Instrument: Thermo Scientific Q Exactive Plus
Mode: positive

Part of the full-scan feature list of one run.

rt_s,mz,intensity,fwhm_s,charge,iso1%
734,436.254,2.2e6,4,2,35
734,463.213,2.2e6,6,1,41
734,105.070,2.0e6,3,-,-
734,337.252,1.7e6,3,-,-
734,246.121,1.7e6,4,2,43
734,119.085,1.5e6,3,-,-
734,92.843,1.2e6,3,-,-
734,431.276,1.1e6,4,-,-
734,107.085,9.6e5,2,-,-
734,159.117,9.1e5,3,-,-
734,133.101,7.3e5,3,-,-
734,313.216,6.5e5,3,-,-
734,118.065,6.4e5,4,-,-
734,509.218,5.8e5,5,-,-
734,454.352,5.6e5,3,-,-
734,81.070,4.5e5,2,-,-
734,156.120,4.4e5,6,-,-
734,95.085,4.2e5,4,-,-
735,200.237,1.8e6,5,-,-
735,761.423,8.1e5,5,-,-
735,97.425,7.9e5,5,-,-
735,772.178,6.3e5,3,-,-
735,484.311,4.3e5,13,-,-
735,368.279,3.1e6,2,1,25
735,761.302,1.4e6,2,-,-
735,739.158,1.1e6,5,-,-
735,717.396,1.0e6,4,-,-
735,728.402,9.0e5,5,-,-
736,414.300,2.3e6,4,-,-
736,256.263,1.6e6,4,-,-
736,684.126,9.8e5,3,-,-
736,695.131,7.6e5,3,-,-
736,706.391,6.6e5,5,-,-
736,695.383,6.5e5,7,-,-
736,684.376,5.9e5,5,-,-
736,742.654,5.6e5,4,-,-
736,709.634,5.2e5,5,-,-
736,720.639,5.0e5,5,-,-
736,731.648,4.0e5,3,-,-
737,662.113,8.8e5,3,-,-
737,651.106,7.4e5,2,-,-
737,698.628,6.0e5,3,-,-
737,640.099,5.4e5,3,-,-
737,673.120,5.2e5,4,-,-
737,847.455,4.9e5,4,-,-
737,650.855,4.1e5,6,-,-
737,662.363,3.9e5,4,-,-
738,344.279,3.1e6,3,-,-
738,803.428,9.6e5,5,-,-
738,788.417,7.8e5,2,3,116
738,424.290,6.5e5,5,-,-
738,832.444,6.0e5,5,3,107
738,817.769,5.3e5,5,3,170
738,795.450,4.5e5,3,-,-
738,121.064,4.4e5,3,-,-
738,643.595,4.3e5,3,-,-
739,759.067,9.9e5,3,3,104
739,744.392,9.7e5,5,3,113
739,773.743,7.8e5,3,3,143
739,258.279,6.4e5,5,-,-
739,409.161,4.2e5,3,-,-
739,488.245,1.6e6,3,-,-
739,339.268,1.4e6,2,-,-
739,715.042,1.3e6,3,3,95
739,700.366,1.1e6,5,3,138
739,332.315,1.1e6,3,-,-
739,529.271,1.0e6,2,-,-
739,729.717,9.4e5,3,3,121
739,480.352,8.6e5,3,-,-
739,304.284,8.1e5,2,-,-
739,399.325,7.4e5,3,-,-
739,646.472,5.5e5,5,-,-
739,778.737,5.5e5,3,-,-
739,793.414,5.4e5,4,-,-
739,531.272,5.2e5,2,-,-
740,359.075,2.6e6,4,1,22
740,244.263,1.5e6,4,-,-
740,671.016,1.1e6,4,3,108
740,685.691,1.0e6,3,3,122
740,417.336,6.4e5,9,-,-
740,953.481,5.3e5,6,-,-
740,734.378,5.1e5,3,3,106
740,749.052,4.6e5,3,3,133
740,690.498,4.3e5,5,-,-
741,541.393,1.3e6,6,1,30
741,656.341,1.1e6,4,3,87
741,641.665,1.1e6,3,3,97
741,909.455,8.2e5,4,2,89
741,572.399,8.2e5,8,1,31
741,931.467,7.8e5,3,2,86
741,675.676,7.0e5,3,3,84
741,690.685,6.4e5,3,3,76
741,193.049,6.1e5,6,-,-
741,705.025,5.5e5,4,3,116
741,442.319,5.3e5,5,2,41
741,719.702,5.0e5,4,3,124
741,602.446,4.7e5,6,-,-
742,843.415,1.2e6,4,2,89
742,865.429,1.1e6,3,2,97
742,453.305,1.0e6,6,1,25
